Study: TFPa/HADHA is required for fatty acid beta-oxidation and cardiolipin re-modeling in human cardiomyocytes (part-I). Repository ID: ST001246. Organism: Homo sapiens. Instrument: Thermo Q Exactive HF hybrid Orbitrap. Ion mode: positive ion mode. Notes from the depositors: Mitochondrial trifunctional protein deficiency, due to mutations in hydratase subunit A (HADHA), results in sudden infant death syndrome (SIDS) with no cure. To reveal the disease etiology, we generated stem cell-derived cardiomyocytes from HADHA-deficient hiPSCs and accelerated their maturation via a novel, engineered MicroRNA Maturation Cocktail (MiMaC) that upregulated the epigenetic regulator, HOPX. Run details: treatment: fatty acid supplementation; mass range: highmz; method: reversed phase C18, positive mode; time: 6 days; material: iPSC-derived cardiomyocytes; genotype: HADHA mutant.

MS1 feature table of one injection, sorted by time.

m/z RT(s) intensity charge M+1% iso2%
1930.8960 333 8.8e4 - - -
1538.6053 333 8.4e4 - - -
1885.8666 333 8.2e4 1 105 93
1548.6233 333 8.1e4 - - -
1561.1972 334 3.3e5 - - -
1549.0977 334 2.6e5 - - -
1526.6124 334 1.3e5 - - -
1481.0356 334 1.1e5 - - -
1928.3972 334 1.1e5 - - -
1467.0530 334 1.1e5 - - -
1886.3656 334 8.9e4 - - -
1888.3607 334 8.7e4 - - -
1517.5921 334 7.0e4 1 92 -
1974.3780 334 6.3e4 - - -
1279.8263 334 5.4e4 - - -
1475.1036 334 5.3e4 - - -
1504.5747 334 5.0e4 - - -
1900.8755 334 1.1e5 1 120 -
1530.5989 334 9.4e4 - - -
1540.6089 334 9.3e4 - - -
1545.6094 334 9.2e4 - - -
1553.6068 334 8.6e4 - - -
1959.8794 334 8.5e4 1 107 -
1533.5972 334 7.7e4 - - -
1878.3566 334 6.5e4 1 110 -
1607.1117 335 1.3e5 - - -
1925.3809 335 1.3e5 2 162 -
1528.5981 335 8.4e4 - - -
1867.8481 335 6.3e4 2 119 -
1875.8601 335 5.3e4 - - -
1892.3517 335 2.0e5 1 68 -
1881.8551 335 1.9e5 1 57 -
1899.3683 335 1.5e5 - - -
1913.3803 335 1.2e5 2 128 -
1567.5993 335 1.2e5 1 94 -
1901.3661 335 1.2e5 1 117 -
1891.3628 335 1.0e5 - - -
1659.1437 335 9.5e4 - - -
1888.8540 335 9.3e4 1 94 -
1968.3793 335 8.5e4 - - -
